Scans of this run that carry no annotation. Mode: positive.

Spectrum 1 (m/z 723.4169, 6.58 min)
-----
133.0826 Th, 999
177.1069 Th, 600
124.0763 Th, 426
146.0909 Th, 338
166.0832 Th, 273
144.0724 Th, 241
188.0989 Th, 227
102.0650 Th, 226
155.0938 Th, 203
180.0975 Th, 176
284.1330 Th, 159
103.0657 Th, 156
131.0674 Th, 148
168.1011 Th, 141
178.1137 Th, 139
134.0853 Th, 137
174.0686 Th, 125
393.1994 Th, 122
436.1637 Th, 121
232.1265 Th, 103
199.1171 Th, 98
115.0730 Th, 95
438.1880 Th, 94
437.1736 Th, 90
184.0934 Th, 88
190.1145 Th, 87
375.1930 Th, 87
613.3248 Th, 83
164.1019 Th, 82
439.1957 Th, 82
441.2243 Th, 80
254.1337 Th, 79
437.2333 Th, 79
238.1079 Th, 78
210.1098 Th, 76
243.1502 Th, 76
-----

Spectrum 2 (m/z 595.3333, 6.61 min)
-----
470.2517 Th, 999
595.3334 Th, 817
345.1701 Th, 756
133.0825 Th, 648
124.0763 Th, 510
144.0741 Th, 487
180.0956 Th, 474
102.0636 Th, 455
177.1093 Th, 451
471.2559 Th, 450
344.1605 Th, 422
218.0905 Th, 284
166.0842 Th, 276
146.0896 Th, 254
593.3102 Th, 249
221.1302 Th, 231
199.0899 Th, 226
277.0878 Th, 213
167.0822 Th, 205
437.2239 Th, 199
160.0435 Th, 194
188.0996 Th, 182
240.1077 Th, 182
322.1732 Th, 179
189.0388 Th, 178
481.2610 Th, 173
154.1155 Th, 167
592.3040 Th, 165
175.0818 Th, 164
262.1216 Th, 164
190.0385 Th, 162
168.1001 Th, 161
170.0638 Th, 159
131.0688 Th, 152
280.1566 Th, 146
464.0645 Th, 146
-----

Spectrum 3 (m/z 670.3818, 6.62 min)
-----
133.0826 Th, 999
177.1064 Th, 834
124.0766 Th, 459
166.0844 Th, 440
102.0639 Th, 381
144.0726 Th, 361
146.0885 Th, 338
188.0972 Th, 242
168.1013 Th, 195
190.1131 Th, 190
221.1309 Th, 185
481.2511 Th, 144
134.0854 Th, 130
155.0946 Th, 129
210.1105 Th, 120
152.0551 Th, 116
180.0971 Th, 105
305.1480 Th, 104
437.2241 Th, 102
137.0571 Th, 101
175.0876 Th, 98
233.0638 Th, 96
525.2728 Th, 93
174.0621 Th, 92
254.1349 Th, 91
235.7832 Th, 87
265.1567 Th, 82
160.0386 Th, 79
196.0780 Th, 78
143.0653 Th, 75
117.0851 Th, 75
507.2543 Th, 74
419.2110 Th, 67
375.1898 Th, 67
218.0928 Th, 66
569.2942 Th, 64
-----

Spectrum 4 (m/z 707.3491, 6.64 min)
-----
707.3494 Th, 999
582.2687 Th, 360
583.2695 Th, 247
457.1842 Th, 189
439.1808 Th, 181
564.2565 Th, 169
290.0951 Th, 135
580.2548 Th, 127
595.3335 Th, 125
470.2493 Th, 110
565.2570 Th, 74
133.0823 Th, 70
546.2499 Th, 63
458.1941 Th, 62
581.2556 Th, 61
522.2456 Th, 60
379.1549 Th, 60
456.1771 Th, 58
397.1643 Th, 57
146.0905 Th, 52
240.1146 Th, 50
593.3262 Th, 50
376.4015 Th, 49
306.1410 Th, 48
284.1341 Th, 48
132.0768 Th, 47
156.0721 Th, 46
182.0544 Th, 46
343.1536 Th, 46
417.1952 Th, 45
459.1956 Th, 45
469.2534 Th, 44
705.3339 Th, 44
206.0737 Th, 42
359.6736 Th, 42
487.2063 Th, 42
-----

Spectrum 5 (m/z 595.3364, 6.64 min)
-----
470.2523 Th, 999
133.0832 Th, 672
595.3371 Th, 614
345.1714 Th, 515
144.0736 Th, 406
177.1085 Th, 376
124.0781 Th, 295
146.0893 Th, 243
210.1095 Th, 243
471.2550 Th, 215
166.0849 Th, 173
303.1651 Th, 165
102.0662 Th, 160
593.3199 Th, 158
196.0807 Th, 151
346.1740 Th, 138
182.0539 Th, 135
233.0650 Th, 135
152.0551 Th, 134
180.0965 Th, 129
344.1620 Th, 128
437.2347 Th, 123
168.1026 Th, 119
127.0452 Th, 116
174.0703 Th, 113
221.1323 Th, 113
262.1177 Th, 111
126.0865 Th, 110
481.2496 Th, 110
234.0665 Th, 109
149.0867 Th, 106
188.1012 Th, 106
280.1418 Th, 105
204.0636 Th, 101
232.1203 Th, 101
240.1045 Th, 100
-----

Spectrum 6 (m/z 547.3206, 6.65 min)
-----
133.0834 Th, 999
102.0648 Th, 686
177.1088 Th, 466
188.0992 Th, 359
144.0737 Th, 336
189.0364 Th, 282
146.0928 Th, 276
545.3103 Th, 267
545.3483 Th, 263
155.0969 Th, 261
208.0960 Th, 257
376.1778 Th, 232
233.0639 Th, 228
416.2146 Th, 222
196.0863 Th, 215
461.2672 Th, 215
544.3017 Th, 213
545.2562 Th, 205
383.1131 Th, 194
337.1645 Th, 188
470.2511 Th, 186
221.1223 Th, 182
124.0780 Th, 178
299.1669 Th, 178
252.0809 Th, 175
262.1233 Th, 175
374.2937 Th, 175
531.3624 Th, 175
395.7088 Th, 173
273.7610 Th, 169
344.1733 Th, 169
181.0992 Th, 167
207.0802 Th, 167
304.1205 Th, 165
364.1223 Th, 161
416.2489 Th, 157
-----

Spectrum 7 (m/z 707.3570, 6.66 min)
-----
707.3578 Th, 999
582.2756 Th, 386
133.0847 Th, 249
177.1097 Th, 175
583.2773 Th, 163
439.1795 Th, 131
144.0744 Th, 129
290.0999 Th, 128
168.1030 Th, 119
457.1925 Th, 111
522.2567 Th, 106
580.2581 Th, 102
188.1006 Th, 99
221.1362 Th, 90
210.1163 Th, 87
595.3419 Th, 85
343.1570 Th, 84
581.2645 Th, 74
146.0907 Th, 71
546.2528 Th, 68
456.1782 Th, 64
564.2660 Th, 62
421.1698 Th, 61
440.1878 Th, 58
180.0976 Th, 58
325.1479 Th, 56
102.0663 Th, 55
504.2432 Th, 54
596.3525 Th, 54
150.0906 Th, 53
470.2715 Th, 52
344.1782 Th, 52
455.1680 Th, 51
523.2548 Th, 51
397.1742 Th, 51
584.2810 Th, 49
-----

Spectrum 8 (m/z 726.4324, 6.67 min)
-----
438.1924 Th, 999
726.4340 Th, 465
420.1819 Th, 442
168.0969 Th, 343
439.1989 Th, 338
177.1089 Th, 234
155.0979 Th, 213
309.1369 Th, 194
133.0833 Th, 181
188.1024 Th, 172
262.1149 Th, 172
360.1728 Th, 172
134.0917 Th, 170
440.2081 Th, 169
221.1324 Th, 166
360.1663 Th, 166
419.2437 Th, 158
295.1250 Th, 157
421.1799 Th, 151
614.2759 Th, 148
584.2679 Th, 146
343.8457 Th, 138
237.1694 Th, 136
414.2040 Th, 136
212.1281 Th, 133
137.0618 Th, 130
152.1333 Th, 130
187.1074 Th, 129
329.1306 Th, 129
626.1563 Th, 127
436.1762 Th, 126
617.3406 Th, 126
436.7526 Th, 124
472.2645 Th, 123
146.0977 Th, 120
244.1283 Th, 118
-----

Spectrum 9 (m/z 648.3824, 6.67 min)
-----
177.1102 Th, 999
102.0678 Th, 907
124.0786 Th, 794
133.0854 Th, 788
146.0930 Th, 533
166.0876 Th, 514
265.1593 Th, 440
180.1008 Th, 388
155.0961 Th, 364
117.0969 Th, 348
168.1045 Th, 345
481.2587 Th, 337
207.0884 Th, 308
188.0959 Th, 266
569.3186 Th, 245
508.2535 Th, 235
131.0568 Th, 232
298.6733 Th, 229
398.0932 Th, 229
541.2560 Th, 229
240.1037 Th, 224
210.1247 Th, 221
407.1989 Th, 219
542.1350 Th, 219
576.6427 Th, 219
372.4325 Th, 214
567.2211 Th, 214
466.1873 Th, 211
490.7544 Th, 211
111.0353 Th, 206
428.3114 Th, 206
234.1360 Th, 203
481.3241 Th, 203
248.0823 Th, 200
130.0673 Th, 198
184.0720 Th, 198
-----

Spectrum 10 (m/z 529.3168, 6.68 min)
-----
472.3388 Th, 999
425.3046 Th, 365
161.1339 Th, 320
133.0873 Th, 308
454.3266 Th, 299
315.2258 Th, 255
514.3448 Th, 254
177.1121 Th, 247
139.0536 Th, 219
342.2099 Th, 219
188.1052 Th, 215
155.0945 Th, 203
355.2593 Th, 203
102.0667 Th, 194
196.0859 Th, 183
147.0331 Th, 178
174.0667 Th, 177
297.2148 Th, 173
146.0936 Th, 171
183.1169 Th, 171
180.0968 Th, 168
144.0767 Th, 165
124.0785 Th, 161
147.1174 Th, 156
210.1075 Th, 153
495.1942 Th, 152
145.0975 Th, 147
161.0954 Th, 144
126.0884 Th, 140
249.1102 Th, 139
527.3230 Th, 137
393.2140 Th, 136
482.2638 Th, 134
207.0959 Th, 132
113.0559 Th, 130
511.2955 Th, 127
-----

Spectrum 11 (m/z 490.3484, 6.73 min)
-----
430.3300 Th, 999
490.3498 Th, 563
428.3121 Th, 521
255.2093 Th, 444
488.3383 Th, 422
431.3321 Th, 398
410.3008 Th, 339
472.3412 Th, 301
429.3182 Th, 284
161.1345 Th, 278
274.2228 Th, 278
412.3178 Th, 276
253.1935 Th, 266
271.2074 Th, 261
273.2222 Th, 261
470.3217 Th, 240
432.3403 Th, 232
381.2766 Th, 223
197.1315 Th, 214
473.3520 Th, 200
171.1223 Th, 195
487.3052 Th, 195
161.0948 Th, 192
145.1029 Th, 191
175.1095 Th, 189
373.2609 Th, 182
384.2947 Th, 181
269.1911 Th, 176
135.0796 Th, 173
382.2779 Th, 173
272.2144 Th, 171
164.1050 Th, 166
237.1001 Th, 163
411.3049 Th, 161
135.1129 Th, 159
196.1319 Th, 156
-----

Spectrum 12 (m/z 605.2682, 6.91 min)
-----
440.2218 Th, 999
466.2017 Th, 372
292.1495 Th, 358
250.1023 Th, 256
441.2255 Th, 225
467.2061 Th, 182
422.2134 Th, 171
423.2136 Th, 162
276.1144 Th, 160
362.1519 Th, 147
207.0895 Th, 137
605.2642 Th, 122
401.2335 Th, 111
262.1252 Th, 109
124.0786 Th, 102
168.1014 Th, 101
603.3975 Th, 101
175.1448 Th, 99
380.1658 Th, 99
291.1815 Th, 96
534.2726 Th, 91
289.1577 Th, 90
402.1830 Th, 90
180.1008 Th, 89
442.2255 Th, 88
294.1583 Th, 87
417.1903 Th, 86
404.2025 Th, 81
593.5427 Th, 80
388.2812 Th, 75
461.1962 Th, 72
457.1997 Th, 70
170.1019 Th, 68
293.1534 Th, 68
336.1773 Th, 66
466.7483 Th, 65
-----

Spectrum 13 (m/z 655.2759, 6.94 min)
-----
655.2762 Th, 999
431.2770 Th, 100
180.1017 Th, 91
370.2281 Th, 83
541.3115 Th, 73
472.0842 Th, 72
405.1913 Th, 66
270.1067 Th, 64
117.0709 Th, 61
315.0644 Th, 61
326.1542 Th, 60
640.4042 Th, 60
400.1735 Th, 59
526.2351 Th, 58
207.0932 Th, 57
341.1472 Th, 57
375.4531 Th, 57
451.2013 Th, 57
477.1691 Th, 56
479.1893 Th, 56
238.1485 Th, 55
264.0435 Th, 55
412.1873 Th, 55
531.3025 Th, 55
543.1722 Th, 55
553.8654 Th, 55
202.0966 Th, 54
244.0962 Th, 54
344.1346 Th, 54
461.2336 Th, 54
210.1150 Th, 53
399.1562 Th, 53
450.2923 Th, 53
327.1026 Th, 52
199.0838 Th, 52
337.2643 Th, 52
-----

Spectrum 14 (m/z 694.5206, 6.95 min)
-----
694.5206 Th, 999
197.1637 Th, 650
581.4377 Th, 611
468.3502 Th, 449
227.1751 Th, 411
355.2689 Th, 387
340.2587 Th, 367
327.2769 Th, 307
199.1804 Th, 247
440.3588 Th, 244
423.3294 Th, 235
582.4354 Th, 221
198.1656 Th, 215
129.1022 Th, 204
469.3535 Th, 191
553.4413 Th, 187
441.3620 Th, 183
245.1004 Th, 181
666.5208 Th, 180
338.2411 Th, 179
265.2280 Th, 174
453.3409 Th, 166
649.4936 Th, 147
356.2718 Th, 142
554.4497 Th, 127
632.3413 Th, 125
465.2302 Th, 124
667.5269 Th, 123
337.2618 Th, 122
295.2375 Th, 118
395.3394 Th, 118
419.1903 Th, 117
341.2674 Th, 115
496.3404 Th, 112
232.0986 Th, 103
328.2733 Th, 103
-----

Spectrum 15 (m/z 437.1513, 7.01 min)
-----
207.0932 Th, 999
180.0812 Th, 497
190.0654 Th, 430
235.0985 Th, 398
206.0839 Th, 303
208.0947 Th, 208
178.0773 Th, 179
192.0688 Th, 140
191.0709 Th, 122
153.0697 Th, 117
181.0832 Th, 68
236.1005 Th, 59
203.0578 Th, 55
205.0755 Th, 53
179.0806 Th, 50
185.0470 Th, 29
140.0489 Th, 28
163.0540 Th, 23
167.0727 Th, 22
152.0614 Th, 20
193.0712 Th, 15
154.0721 Th, 13
166.0656 Th, 10
209.0978 Th, 10
-----

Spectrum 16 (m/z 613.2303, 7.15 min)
-----
613.2283 Th, 999
570.1754 Th, 727
571.1801 Th, 617
462.1331 Th, 433
479.2020 Th, 345
423.1125 Th, 287
556.1574 Th, 250
180.1007 Th, 248
481.1429 Th, 239
572.1991 Th, 239
335.1582 Th, 230
201.1257 Th, 208
478.1982 Th, 203
303.1676 Th, 188
488.2651 Th, 188
570.1079 Th, 186
126.0915 Th, 183
137.0555 Th, 183
463.1436 Th, 181
572.1679 Th, 179
309.0915 Th, 177
456.1082 Th, 177
573.6635 Th, 177
333.0504 Th, 175
577.9420 Th, 175
462.1715 Th, 168
166.0833 Th, 161
382.1031 Th, 161
123.1196 Th, 159
424.1147 Th, 159
451.7166 Th, 159
201.0665 Th, 155
224.0627 Th, 155
255.0708 Th, 155
324.1042 Th, 155
361.1336 Th, 155
-----

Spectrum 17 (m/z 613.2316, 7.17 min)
-----
613.2360 Th, 999
570.1797 Th, 769
571.1804 Th, 286
481.1635 Th, 275
235.0982 Th, 248
611.2812 Th, 248
168.1035 Th, 246
126.0906 Th, 239
462.1342 Th, 221
463.1345 Th, 208
575.3633 Th, 190
286.1647 Th, 185
203.0614 Th, 183
198.0872 Th, 181
482.1562 Th, 181
572.1902 Th, 181
610.4222 Th, 177
522.2540 Th, 174
354.2093 Th, 170
484.3084 Th, 170
555.2841 Th, 170
602.1211 Th, 165
592.2169 Th, 161
280.1275 Th, 159
565.2821 Th, 159
242.1995 Th, 156
336.2286 Th, 156
338.1046 Th, 156
188.1062 Th, 154
557.1733 Th, 154
479.1911 Th, 152
551.2352 Th, 152
571.2810 Th, 152
178.9747 Th, 150
225.0189 Th, 150
252.0892 Th, 150
-----

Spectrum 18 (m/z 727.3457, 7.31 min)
-----
180.1015 Th, 999
207.0915 Th, 446
423.1700 Th, 193
377.1519 Th, 178
181.1061 Th, 142
405.1551 Th, 104
192.0791 Th, 99
235.0960 Th, 89
208.0934 Th, 69
424.1707 Th, 57
425.1639 Th, 56
305.1868 Th, 54
171.0675 Th, 52
379.1525 Th, 43
193.0858 Th, 38
250.1143 Th, 33
191.0711 Th, 31
216.1013 Th, 31
378.1559 Th, 31
173.0664 Th, 30
181.1539 Th, 30
179.0850 Th, 30
341.1715 Th, 30
394.2591 Th, 30
370.1455 Th, 29
176.1091 Th, 29
371.1098 Th, 28
587.0573 Th, 28
349.2253 Th, 27
725.3901 Th, 27
130.0700 Th, 27
639.6906 Th, 26
129.1016 Th, 26
291.1765 Th, 26
465.2468 Th, 26
618.3345 Th, 26
-----

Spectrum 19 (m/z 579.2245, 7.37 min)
-----
579.2286 Th, 999
577.3560 Th, 384
441.2339 Th, 324
180.1051 Th, 283
110.0729 Th, 280
476.2703 Th, 275
419.1622 Th, 272
207.0945 Th, 245
338.1085 Th, 245
485.3141 Th, 226
577.3427 Th, 218
319.2524 Th, 215
270.0857 Th, 207
350.6831 Th, 207
417.2964 Th, 204
139.0480 Th, 201
170.0995 Th, 201
135.1168 Th, 199
257.1451 Th, 199
263.2531 Th, 199
478.3374 Th, 199
151.0721 Th, 196
207.1322 Th, 196
233.0719 Th, 196
340.1804 Th, 191
53.9822 Th, 188
142.0509 Th, 188
280.1576 Th, 188
297.1631 Th, 188
132.1005 Th, 185
439.2486 Th, 185
111.0804 Th, 182
313.2032 Th, 180
563.3320 Th, 177
191.1124 Th, 174
243.0603 Th, 174
-----

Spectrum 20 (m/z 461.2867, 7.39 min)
-----
269.1885 Th, 999
251.1783 Th, 582
252.1861 Th, 344
209.1268 Th, 294
270.1916 Th, 279
253.1965 Th, 227
355.2551 Th, 205
207.1321 Th, 201
131.0870 Th, 193
237.1592 Th, 191
157.0993 Th, 186
165.0885 Th, 186
236.1560 Th, 186
105.0720 Th, 175
167.0943 Th, 171
133.0994 Th, 161
176.0009 Th, 158
223.1520 Th, 143
321.2193 Th, 141
461.2887 Th, 136
229.1555 Th, 133
237.0118 Th, 129
267.1373 Th, 129
285.1593 Th, 129
191.1490 Th, 128
195.1143 Th, 126
241.1458 Th, 124
459.3285 Th, 124
306.1700 Th, 123
441.7473 Th, 123
221.1174 Th, 121
238.1947 Th, 121
257.1536 Th, 119
375.1285 Th, 119
425.0304 Th, 119
162.1451 Th, 118
-----

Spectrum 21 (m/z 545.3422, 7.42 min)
-----
545.3441 Th, 999
543.3288 Th, 423
180.1010 Th, 353
171.1167 Th, 239
527.3271 Th, 206
118.0949 Th, 196
205.1602 Th, 190
503.2792 Th, 186
388.2869 Th, 175
485.1741 Th, 175
357.1371 Th, 171
255.1432 Th, 169
125.1039 Th, 167
342.9135 Th, 167
219.0863 Th, 165
319.1850 Th, 159
150.0993 Th, 157
324.2513 Th, 153
350.1453 Th, 153
394.1883 Th, 153
399.2345 Th, 151
524.0494 Th, 149
139.1121 Th, 147
213.0803 Th, 147
295.1996 Th, 147
331.1816 Th, 147
400.3013 Th, 147
456.1894 Th, 147
140.9856 Th, 145
426.1994 Th, 145
151.1117 Th, 142
166.0871 Th, 142
190.0786 Th, 142
277.1085 Th, 142
523.2443 Th, 142
527.2270 Th, 142
-----

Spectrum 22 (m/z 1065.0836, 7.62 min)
-----
275.1389 Th, 999
247.1442 Th, 584
346.1740 Th, 430
673.3300 Th, 399
260.1616 Th, 342
403.2031 Th, 249
674.3319 Th, 244
454.2105 Th, 238
129.0663 Th, 221
560.2546 Th, 221
272.1055 Th, 208
496.2631 Th, 200
534.2897 Th, 197
385.1930 Th, 182
189.1213 Th, 181
922.5350 Th, 170
497.2643 Th, 166
261.1595 Th, 153
655.3174 Th, 146
532.2499 Th, 145
792.4497 Th, 140
793.4504 Th, 140
347.1700 Th, 136
428.2042 Th, 136
493.3087 Th, 128
791.4485 Th, 126
134.0603 Th, 121
169.1010 Th, 121
329.1478 Th, 115
458.2749 Th, 115
538.2410 Th, 115
535.2955 Th, 112
448.2031 Th, 111
329.2354 Th, 108
517.2764 Th, 108
459.2884 Th, 106
-----

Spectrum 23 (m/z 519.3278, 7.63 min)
-----
519.3265 Th, 999
517.3143 Th, 365
144.1030 Th, 208
161.1377 Th, 178
261.1555 Th, 178
499.3501 Th, 178
517.4123 Th, 158
359.2392 Th, 146
295.2303 Th, 144
276.1662 Th, 142
135.1191 Th, 136
165.0895 Th, 133
516.3312 Th, 127
321.2195 Th, 125
241.1922 Th, 124
465.2527 Th, 124
177.0547 Th, 121
469.7554 Th, 121
445.2106 Th, 117
501.3074 Th, 117
303.1863 Th, 112
441.1545 Th, 112
105.0717 Th, 109
362.1394 Th, 107
238.0752 Th, 106
309.1127 Th, 106
389.1411 Th, 106
245.1676 Th, 105
413.1649 Th, 103
233.1902 Th, 99
116.0731 Th, 98
125.0594 Th, 98
151.1458 Th, 98
231.1307 Th, 98
301.8652 Th, 98
409.2470 Th, 98
-----

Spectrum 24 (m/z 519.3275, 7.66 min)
-----
519.3281 Th, 999
517.3107 Th, 632
413.2372 Th, 558
144.1027 Th, 443
431.2450 Th, 393
171.1147 Th, 274
173.1305 Th, 264
432.2483 Th, 264
395.2205 Th, 236
147.1147 Th, 231
516.3011 Th, 212
217.1212 Th, 196
465.2565 Th, 194
333.1946 Th, 186
225.1621 Th, 179
279.1542 Th, 173
484.2987 Th, 168
129.0735 Th, 163
207.0944 Th, 163
193.1213 Th, 161
263.1563 Th, 156
339.2294 Th, 146
503.3258 Th, 146
181.0978 Th, 141
447.2413 Th, 141
165.0878 Th, 139
476.1898 Th, 139
219.1512 Th, 138
255.1091 Th, 138
450.2622 Th, 138
499.3001 Th, 134
189.1360 Th, 129
143.0820 Th, 128
199.1771 Th, 126
400.3369 Th, 126
149.0941 Th, 124
-----

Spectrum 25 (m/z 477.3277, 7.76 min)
-----
477.3314 Th, 999
141.0645 Th, 959
417.3110 Th, 511
123.0563 Th, 381
157.1037 Th, 270
161.1303 Th, 267
475.3156 Th, 258
459.3123 Th, 255
133.1038 Th, 210
191.1464 Th, 204
415.2844 Th, 201
135.0774 Th, 197
187.1450 Th, 173
105.0683 Th, 171
125.0927 Th, 161
159.1095 Th, 161
171.1113 Th, 158
197.1281 Th, 156
176.0404 Th, 152
107.0842 Th, 147
441.2976 Th, 145
143.0819 Th, 144
150.1284 Th, 144
309.0811 Th, 140
276.1018 Th, 139
185.1351 Th, 137
281.1576 Th, 135
254.2462 Th, 133
121.0661 Th, 132
323.2388 Th, 132
333.6929 Th, 132
449.2678 Th, 126
147.1181 Th, 125
174.0785 Th, 121
193.1250 Th, 121
254.0909 Th, 121
-----

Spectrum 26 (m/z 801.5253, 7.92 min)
-----
411.2502 Th, 999
413.2649 Th, 488
412.2532 Th, 278
414.2675 Th, 108
431.2731 Th, 18
429.2596 Th, 18
415.2705 Th, 17
373.2715 Th, 14
391.2852 Th, 12
409.2466 Th, 11
-----

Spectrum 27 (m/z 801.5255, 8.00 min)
-----
413.2657 Th, 999
411.2499 Th, 980
412.2527 Th, 294
414.2677 Th, 286
391.2842 Th, 48
373.2711 Th, 43
431.2767 Th, 39
374.2741 Th, 32
437.1943 Th, 28
412.3275 Th, 25
429.2562 Th, 24
355.2607 Th, 23
415.2756 Th, 21
410.2626 Th, 19
309.2733 Th, 16
392.2867 Th, 16
178.1168 Th, 16
310.2584 Th, 16
180.1040 Th, 13
801.5342 Th, 13
356.2697 Th, 12
371.2601 Th, 12
603.8881 Th, 11
393.2899 Th, 11
411.1826 Th, 11
167.1132 Th, 11
445.2270 Th, 11
782.9033 Th, 10
-----

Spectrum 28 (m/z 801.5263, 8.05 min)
-----
411.2497 Th, 999
413.2658 Th, 817
414.2686 Th, 234
412.2535 Th, 225
373.2717 Th, 49
391.2852 Th, 34
309.2554 Th, 31
415.2654 Th, 30
437.1960 Th, 29
429.2625 Th, 22
209.1165 Th, 22
355.2639 Th, 21
371.2609 Th, 21
310.2509 Th, 20
411.1764 Th, 19
483.7694 Th, 19
431.2742 Th, 18
207.0850 Th, 18
410.6958 Th, 18
392.2832 Th, 18
409.7537 Th, 17
718.5223 Th, 17
176.1486 Th, 17
309.8400 Th, 17
411.0013 Th, 17
393.1627 Th, 16
413.4598 Th, 16
219.0715 Th, 16
182.9267 Th, 16
374.2731 Th, 16
145.1006 Th, 15
354.0897 Th, 15
449.2300 Th, 15
352.2406 Th, 15
390.8289 Th, 15
496.1636 Th, 15
-----

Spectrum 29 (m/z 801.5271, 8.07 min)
-----
411.2508 Th, 999
413.2636 Th, 741
412.2526 Th, 295
414.2686 Th, 120
645.2998 Th, 51
261.1449 Th, 51
437.1921 Th, 49
110.0625 Th, 44
380.1982 Th, 44
254.2749 Th, 43
371.2569 Th, 43
415.2746 Th, 42
337.2319 Th, 39
345.2364 Th, 36
469.2215 Th, 36
153.0949 Th, 36
173.0233 Th, 36
229.1617 Th, 36
373.2737 Th, 35
269.2273 Th, 35
223.1296 Th, 34
552.3375 Th, 34
307.1240 Th, 34
515.2522 Th, 34
627.2589 Th, 34
741.3134 Th, 34
278.1650 Th, 33
438.2079 Th, 33
517.2507 Th, 33
658.2184 Th, 32
121.1077 Th, 32
245.1972 Th, 32
423.1886 Th, 32
578.3154 Th, 32
145.1054 Th, 31
313.2222 Th, 31
-----

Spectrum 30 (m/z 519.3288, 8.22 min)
-----
519.3279 Th, 999
517.3727 Th, 344
517.3168 Th, 339
135.1167 Th, 318
467.2697 Th, 227
397.2008 Th, 224
449.2664 Th, 170
339.2339 Th, 160
141.0667 Th, 158
355.2277 Th, 155
173.1344 Th, 148
325.2116 Th, 143
139.1060 Th, 142
501.3228 Th, 142
513.2814 Th, 133
419.3087 Th, 130
441.2189 Th, 125
235.1582 Th, 124
197.0508 Th, 113
362.1015 Th, 113
180.0934 Th, 112
161.0940 Th, 110
192.8489 Th, 110
430.7210 Th, 110
244.1834 Th, 109
153.0899 Th, 106
255.1186 Th, 106
359.2665 Th, 106
135.0960 Th, 104
263.8371 Th, 104
286.1345 Th, 104
360.9564 Th, 104
218.0078 Th, 103
293.2356 Th, 103
395.2512 Th, 103
338.1496 Th, 101
-----

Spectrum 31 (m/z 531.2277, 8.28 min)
-----
396.1970 Th, 999
422.1769 Th, 535
276.1170 Th, 277
354.1491 Th, 273
397.1987 Th, 234
429.2033 Th, 213
250.1036 Th, 207
277.1223 Th, 189
140.0673 Th, 175
355.1544 Th, 170
336.1403 Th, 158
411.1896 Th, 143
423.1795 Th, 118
292.1494 Th, 101
378.1861 Th, 101
430.2082 Th, 101
412.1967 Th, 99
225.1741 Th, 84
416.2904 Th, 84
264.1155 Th, 76
293.1520 Th, 76
517.2973 Th, 72
294.1300 Th, 67
347.2559 Th, 66
318.1287 Th, 65
398.1981 Th, 65
290.1329 Th, 63
267.1277 Th, 62
362.1131 Th, 60
431.2461 Th, 60
448.2155 Th, 60
380.1420 Th, 58
254.1258 Th, 57
241.7544 Th, 57
286.1212 Th, 57
362.1547 Th, 57
-----

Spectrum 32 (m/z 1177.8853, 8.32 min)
-----
357.2809 Th, 999
358.2826 Th, 349
375.2892 Th, 241
785.5928 Th, 146
339.2679 Th, 72
786.5956 Th, 69
376.2926 Th, 57
359.2853 Th, 38
767.5815 Th, 28
393.2993 Th, 24
340.2703 Th, 22
787.5997 Th, 19
768.5838 Th, 17
243.2103 Th, 15
357.8977 Th, 14
215.1786 Th, 12
321.2571 Th, 11
195.1380 Th, 10
-----

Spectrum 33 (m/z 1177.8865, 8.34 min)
-----
357.2804 Th, 999
358.2823 Th, 302
375.2892 Th, 185
785.5928 Th, 104
339.2681 Th, 80
786.5956 Th, 56
376.2922 Th, 46
359.2844 Th, 38
767.5805 Th, 26
393.2989 Th, 19
195.1370 Th, 15
787.5972 Th, 15
340.2715 Th, 14
768.5834 Th, 13
215.1793 Th, 12
243.2107 Th, 11
-----

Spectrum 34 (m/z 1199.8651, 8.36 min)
-----
415.2818 Th, 999
416.2844 Th, 270
413.2657 Th, 154
807.5732 Th, 121
433.2914 Th, 108
808.5759 Th, 73
414.2683 Th, 50
417.2869 Th, 48
434.2935 Th, 29
809.5763 Th, 22
-----

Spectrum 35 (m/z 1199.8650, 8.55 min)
-----
415.2818 Th, 999
416.2848 Th, 294
433.2912 Th, 122
807.5745 Th, 102
808.5792 Th, 90
413.2647 Th, 80
414.2671 Th, 37
417.2865 Th, 35
434.2940 Th, 31
809.5900 Th, 26
415.3534 Th, 24
155.0673 Th, 17
650.9101 Th, 11
728.8315 Th, 11
424.1907 Th, 10
133.0980 Th, 10
280.1774 Th, 10
-----

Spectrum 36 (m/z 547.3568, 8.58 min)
-----
547.3591 Th, 999
545.3438 Th, 222
227.1171 Th, 154
267.1763 Th, 145
429.2108 Th, 145
431.2476 Th, 137
447.2346 Th, 126
287.1647 Th, 125
526.3632 Th, 123
131.0855 Th, 120
147.9202 Th, 118
499.2766 Th, 118
338.2433 Th, 117
348.1564 Th, 115
258.1085 Th, 113
313.7288 Th, 113
527.3055 Th, 113
175.0739 Th, 112
111.0426 Th, 110
211.1133 Th, 110
123.0447 Th, 109
133.0636 Th, 109
175.1528 Th, 109
291.0917 Th, 109
203.1380 Th, 107
305.1447 Th, 107
233.0566 Th, 106
529.2082 Th, 106
145.0766 Th, 104
153.1145 Th, 104
168.0998 Th, 104
449.2690 Th, 104
149.1024 Th, 102
176.0801 Th, 102
353.2262 Th, 102
483.9443 Th, 102
-----

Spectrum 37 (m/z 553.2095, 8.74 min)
-----
553.2108 Th, 999
510.1555 Th, 971
402.1081 Th, 764
403.1116 Th, 485
511.1613 Th, 479
418.1798 Th, 220
161.1308 Th, 209
512.1534 Th, 209
400.1463 Th, 202
336.1123 Th, 183
375.1275 Th, 183
227.1830 Th, 181
550.3873 Th, 161
376.1232 Th, 159
281.1268 Th, 157
207.9313 Th, 150
237.0536 Th, 150
419.1810 Th, 148
202.0826 Th, 142
256.1740 Th, 142
511.2140 Th, 142
180.1021 Th, 141
358.9767 Th, 139
508.1950 Th, 139
293.1031 Th, 135
154.1272 Th, 133
134.1044 Th, 131
159.1254 Th, 130
187.1448 Th, 130
270.1316 Th, 130
202.1252 Th, 128
207.0093 Th, 128
273.0141 Th, 128
189.1160 Th, 126
445.4486 Th, 126
499.3610 Th, 124
-----

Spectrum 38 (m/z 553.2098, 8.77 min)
-----
402.1094 Th, 999
511.1547 Th, 984
510.1601 Th, 830
553.2083 Th, 655
375.1206 Th, 520
551.3788 Th, 339
403.1100 Th, 316
363.0704 Th, 257
133.1015 Th, 224
183.1167 Th, 222
415.2751 Th, 222
229.0682 Th, 197
295.2370 Th, 189
316.2100 Th, 182
295.1243 Th, 179
171.1136 Th, 177
274.1975 Th, 177
293.2491 Th, 174
315.2259 Th, 174
187.1090 Th, 172
329.1202 Th, 172
511.3765 Th, 172
259.0994 Th, 169
330.1223 Th, 169
147.1174 Th, 167
111.0782 Th, 164
247.1712 Th, 164
302.1594 Th, 164
404.0982 Th, 164
406.2713 Th, 164
95.0845 Th, 162
109.1011 Th, 162
119.0493 Th, 162
273.1735 Th, 162
386.1353 Th, 162
538.3099 Th, 162
-----

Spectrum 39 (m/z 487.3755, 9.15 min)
-----
487.3753 Th, 999
485.3261 Th, 220
161.1363 Th, 174
471.3466 Th, 166
188.1113 Th, 158
229.0413 Th, 156
133.1072 Th, 143
469.3135 Th, 138
333.2467 Th, 131
419.1752 Th, 129
146.1008 Th, 127
257.2248 Th, 124
107.0883 Th, 122
150.9700 Th, 122
348.3235 Th, 122
180.1068 Th, 120
237.1835 Th, 120
383.1572 Th, 118
186.0125 Th, 116
450.3217 Th, 116
163.1466 Th, 115
211.1394 Th, 115
278.0987 Th, 115
334.0527 Th, 113
412.3293 Th, 113
424.1869 Th, 111
310.2291 Th, 109
315.1600 Th, 109
421.1424 Th, 109
172.0025 Th, 107
197.1290 Th, 107
261.1880 Th, 107
124.1120 Th, 106
145.0999 Th, 106
167.1364 Th, 106
187.0985 Th, 106
-----

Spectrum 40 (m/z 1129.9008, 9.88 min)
-----
359.2949 Th, 999
360.2975 Th, 263
341.2837 Th, 126
323.2729 Th, 44
149.1320 Th, 34
361.3005 Th, 32
249.1850 Th, 30
195.1376 Th, 29
342.2873 Th, 29
169.1217 Th, 27
263.1992 Th, 25
245.2260 Th, 25
177.1632 Th, 24
223.1685 Th, 23
209.1532 Th, 22
191.1787 Th, 22
163.1472 Th, 22
277.2151 Th, 17
135.1163 Th, 17
237.1835 Th, 17
205.1939 Th, 16
235.1697 Th, 16
699.5688 Th, 14
151.1471 Th, 14
324.2760 Th, 11
735.5931 Th, 11
181.1222 Th, 11
151.1111 Th, 11
205.1580 Th, 11
203.1790 Th, 10
-----

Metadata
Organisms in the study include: Homo sapiens, Rattus norvegicus
MS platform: maXis
Preparation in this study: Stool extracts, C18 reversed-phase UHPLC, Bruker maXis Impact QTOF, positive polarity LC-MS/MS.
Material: stool
Method: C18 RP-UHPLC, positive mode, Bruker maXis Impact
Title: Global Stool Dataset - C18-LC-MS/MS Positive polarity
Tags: Stool
Accession: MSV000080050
